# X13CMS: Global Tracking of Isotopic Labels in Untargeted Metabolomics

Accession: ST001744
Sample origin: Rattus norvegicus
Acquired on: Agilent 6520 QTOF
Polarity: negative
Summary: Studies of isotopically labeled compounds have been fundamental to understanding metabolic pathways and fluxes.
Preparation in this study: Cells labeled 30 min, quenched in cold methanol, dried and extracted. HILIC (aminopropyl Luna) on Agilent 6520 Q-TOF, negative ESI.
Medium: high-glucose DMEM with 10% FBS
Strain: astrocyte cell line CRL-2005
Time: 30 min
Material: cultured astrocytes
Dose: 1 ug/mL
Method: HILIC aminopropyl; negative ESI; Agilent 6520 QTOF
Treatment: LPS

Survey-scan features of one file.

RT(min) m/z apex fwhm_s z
15.49 387.024 5.8e5 200 -
15.49 634.033 6.5e4 163 1
15.49 880.037 1.7e4 141 -
15.49 990.019 1.4e4 107 -
15.51 305.021 5.4e5 211 -
15.51 469.026 5.1e5 185 -
15.51 551.028 5.0e5 166 1
15.51 961.036 4.4e4 112 -
15.51 1043.037 2.8e4 103 -
15.52 389.028 1.5e4 193 -
15.54 1002.030 1.4e4 93 -
15.59 716.035 5.9e4 154 -
15.63 1125.036 1.6e4 97 -
15.65 826.027 1.2e4 128 -
15.70 553.033 2.0e4 153 -
16.05 854.991 2.5e4 200 -
16.48 416.049 2.0e4 73 -
16.49 170.042 3.3e4 58 -
16.51 744.052 1.8e4 110 -
16.51 334.047 1.6e4 66 -
16.52 580.054 2.0e4 102 -
16.52 498.052 1.8e4 86 -
16.55 662.055 1.9e4 104 -
16.85 448.053 1.7e4 102 1
16.87 694.058 1.7e4 112 -
16.87 530.055 1.6e4 103 -
16.88 366.051 1.3e4 97 -
16.88 426.072 1.2e4 79 -
16.90 344.070 1.4e4 90 -
16.91 180.065 1.0e5 93 -
16.96 262.068 3.1e4 97 1
16.98 612.056 1.6e4 107 1
17.10 534.019 1.3e4 72 -
17.13 370.014 1.4e4 68 -
17.15 616.020 1.5e4 82 -
17.16 206.009 3.8e4 68 1
17.23 698.022 1.3e4 83 -
17.30 452.016 1.4e4 69 -
17.38 774.989 1.3e4 211 -
17.45 772.990 3.3e4 206 -
